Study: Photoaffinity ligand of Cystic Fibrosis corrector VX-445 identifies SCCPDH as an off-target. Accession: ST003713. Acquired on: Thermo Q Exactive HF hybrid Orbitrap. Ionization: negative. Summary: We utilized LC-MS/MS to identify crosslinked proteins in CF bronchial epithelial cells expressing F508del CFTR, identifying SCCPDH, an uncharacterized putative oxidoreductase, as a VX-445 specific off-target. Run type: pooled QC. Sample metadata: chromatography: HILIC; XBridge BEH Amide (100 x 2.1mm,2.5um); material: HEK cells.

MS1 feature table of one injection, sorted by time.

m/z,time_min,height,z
168.886,2.08,1.3e5,-
124.890,2.08,4.3e4,-
498.171,2.09,1.8e4,-
197.808,2.10,3.6e4,-
89.926,2.10,2.3e4,-
199.805,2.10,2.0e4,-
195.811,2.11,3.4e4,-
207.918,2.11,3.0e4,-
218.876,2.11,2.4e4,-
189.858,2.12,1.5e5,-
141.867,2.12,8.0e4,-
143.864,2.12,5.1e4,-
129.975,2.12,2.6e4,-
255.822,2.12,2.4e4,-
257.819,2.12,2.3e4,-
191.855,2.13,2.1e4,-
190.054,2.16,9.6e4,1
181.050,2.16,2.8e4,-
116.928,2.17,1.1e5,-
573.391,2.18,1.7e5,-
232.932,2.18,1.6e4,-
106.041,2.19,8.1e4,-
188.092,2.19,4.5e4,-
318.029,2.19,2.4e4,-
332.097,2.20,2.8e4,-
286.091,2.20,6.8e4,-
574.395,2.20,5.0e4,-
343.976,2.20,2.6e4,1
303.081,2.20,1.8e4,-
281.099,2.20,4.6e4,-
437.214,2.20,3.3e4,-
254.080,2.21,3.0e4,-
111.019,2.21,1.9e4,-
83.025,2.22,2.9e4,-
140.985,2.22,1.7e4,-
197.808,2.22,2.3e4,-
333.092,2.23,2.1e4,-
153.015,2.24,1.9e4,-
244.100,2.24,5.0e4,-
540.332,2.24,2.1e4,-
160.935,2.25,5.2e4,-
135.010,2.26,7.1e4,-
176.038,2.27,4.5e4,-
132.012,2.28,3.0e4,-
107.012,2.28,2.6e4,-
88.009,2.28,1.8e4,-
80.965,2.28,1.6e4,-
133.011,2.29,1.2e5,-
131.013,2.29,9.1e4,-
151.019,2.29,2.1e4,-
133.991,2.29,1.4e5,-
89.005,2.29,7.0e4,-
164.983,2.29,2.6e4,-
129.020,2.29,1.6e4,-
135.010,2.30,8.4e4,-
130.017,2.30,6.8e4,-
133.009,2.30,3.8e4,-
232.013,2.30,2.3e4,-
220.027,2.30,2.2e4,-
208.991,2.30,1.6e4,-
158.012,2.30,1.4e5,-
248.025,2.30,6.6e4,-
233.010,2.30,2.4e4,-
203.021,2.30,9.6e4,-
157.015,2.30,3.4e4,-
104.021,2.31,1.5e5,-
132.015,2.31,5.8e4,-
203.015,2.31,4.0e4,-
218.031,2.31,3.0e4,-
219.027,2.31,2.2e4,-
247.029,2.31,2.2e4,-
151.022,2.31,3.0e4,-
262.038,2.31,1.6e4,-
249.021,2.31,6.9e4,-
202.019,2.31,4.1e4,-
138.987,2.31,2.8e4,-
207.009,2.31,1.7e4,-
177.019,2.31,2.4e4,-
134.014,2.31,2.0e4,-
176.023,2.31,1.7e4,-
135.010,2.32,8.3e4,-
179.014,2.32,5.5e4,-
178.018,2.32,4.5e4,-
221.023,2.32,1.7e4,-
103.024,2.33,2.0e4,-
103.040,2.34,2.0e4,-
116.035,2.35,2.6e4,-
183.027,2.36,1.8e4,-
166.050,2.36,3.7e4,-
526.166,2.37,4.9e4,-
166.979,2.38,1.7e4,-
306.944,2.40,2.1e4,-
106.041,2.41,1.0e5,-
485.338,2.47,4.2e4,-
173.045,2.47,3.7e4,-
106.041,2.49,8.7e4,-
140.985,2.50,1.6e4,-
760.516,2.52,2.3e4,1
240.911,2.52,2.3e4,-
171.946,2.56,6.9e4,-
